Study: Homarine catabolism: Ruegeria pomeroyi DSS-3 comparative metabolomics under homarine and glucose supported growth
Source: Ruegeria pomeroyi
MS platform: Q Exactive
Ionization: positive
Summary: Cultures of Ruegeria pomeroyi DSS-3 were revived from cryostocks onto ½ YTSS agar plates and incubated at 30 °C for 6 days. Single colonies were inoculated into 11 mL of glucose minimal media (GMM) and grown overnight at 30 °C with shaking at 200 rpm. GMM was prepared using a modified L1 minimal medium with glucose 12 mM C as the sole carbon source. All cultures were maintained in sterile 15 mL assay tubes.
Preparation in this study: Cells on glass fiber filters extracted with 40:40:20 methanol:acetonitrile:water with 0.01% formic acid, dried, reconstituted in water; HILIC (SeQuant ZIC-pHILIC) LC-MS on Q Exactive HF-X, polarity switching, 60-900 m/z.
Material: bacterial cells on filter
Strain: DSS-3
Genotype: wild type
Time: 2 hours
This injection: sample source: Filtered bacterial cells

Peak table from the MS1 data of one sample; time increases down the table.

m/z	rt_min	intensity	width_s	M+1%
400.887	7.75	6.8e4	29	-
197.041	7.75	6.3e4	17	-
125.110	7.75	4.8e4	14	-
199.127	7.75	3.6e4	19	-
352.259	7.75	2.7e4	11	-
84.064	7.77	1.3e5	228	-
250.051	7.77	1.3e5	115	-
176.140	7.77	1.1e5	20	-
62.073	7.77	7.9e4	16	-
120.102	7.77	5.7e4	15	-
102.055	7.77	5.0e4	20	-
151.131	7.77	3.8e4	11	-
124.460	7.77	2.6e4	8	-
97.065	7.77	2.3e4	29	-
165.139	7.77	1.9e4	12	-
140.082	7.78	9.8e4	7	-
122.072	7.78	8.5e4	6	-
227.065	7.78	6.3e4	20	-
139.050	7.78	4.6e4	6	-
119.084	7.78	3.6e4	16	-
202.013	7.78	3.0e4	18	-
277.095	7.78	2.9e4	29	-
268.104	7.78	2.7e4	31	-
152.071	7.78	1.9e4	14	-
423.183	7.78	1.8e4	28	-
155.073	7.80	1.3e5	21	-
90.046	7.80	4.3e4	20	-
102.034	7.80	2.4e4	12	-
125.107	7.81	8.4e4	19	-
299.222	7.81	4.5e4	43	-
93.138	7.81	3.6e4	6	-
187.042	7.81	3.0e4	11	-
244.264	7.81	2.8e4	25	-
270.109	7.81	1.6e4	6	-
165.060	7.83	3.5e4	23	-
439.149	7.83	3.1e4	9	-
154.044	7.83	2.1e4	54	-
294.118	7.84	5.0e4	28	-
139.050	7.84	4.9e4	7	-
315.301	7.84	3.8e4	33	-
183.186	7.84	3.3e4	18	-
478.865	7.84	2.1e4	23	-
164.136	7.84	2.1e4	91	-
251.223	7.84	1.7e4	17	-
316.100	7.86	1.2e5	21	-
127.074	7.86	8.6e4	5	-
155.054	7.86	4.9e4	15	-
80.948	7.86	2.0e4	12	-
148.039	7.86	2.0e4	20	-
226.211	7.86	1.8e4	21	-
83.086	7.88	4.3e4	26	-
474.894	7.88	2.8e4	24	-
191.085	7.89	3.9e4	20	-
166.050	7.89	2.9e4	52	-
100.087	7.89	1.8e4	14	-
84.081	7.91	1.7e4	16	-
215.088	7.91	1.6e4	8	-
182.048	7.92	3.7e4	38	-
96.056	7.92	3.3e4	11	-
198.124	7.92	2.5e4	14	-
272.143	7.92	1.8e4	16	-
180.102	7.92	1.7e4	8	-
174.113	7.92	1.6e4	46	-
70.041	7.92	1.6e4	8	-
142.080	7.94	4.5e4	6	-
144.138	7.94	2.0e4	33	-
263.124	7.94	2.0e4	13	-
142.117	7.94	1.8e4	17	-
262.124	7.94	1.8e4	22	-
192.175	7.96	2.2e4	42	-
307.044	7.97	8.0e4	14	-
172.977	7.97	6.0e4	33	-
112.062	7.97	5.7e4	22	-
208.133	7.97	4.7e4	23	-
188.032	7.97	3.7e4	54	-
126.091	7.97	2.1e4	49	-
286.249	7.97	1.9e4	10	-
138.091	7.99	7.2e4	10	-
152.057	7.99	4.7e4	19	-
332.096	7.99	4.5e4	14	-
144.066	7.99	3.3e4	31	-
217.107	7.99	2.2e4	56	-
141.034	8.01	3.6e4	14	-
184.206	8.01	3.3e4	33	-
167.107	8.01	1.9e4	29	-
165.147	8.01	1.6e4	12	-
140.034	8.02	3.4e4	11	-
144.081	8.02	3.0e4	13	-
162.111	8.02	2.9e4	9	-
392.287	8.02	2.3e4	42	-
266.100	8.02	2.2e4	23	-
372.151	8.02	2.0e4	13	-
314.146	8.02	1.9e4	9	-
537.166	8.02	1.9e4	15	-
95.019	8.02	1.7e4	40	-
269.088	8.04	1.6e5	14	14
295.058	8.04	2.0e4	12	-
178.072	8.05	1.6e5	14	-
284.099	8.05	5.4e4	43	-
98.097	8.05	3.0e4	18	-
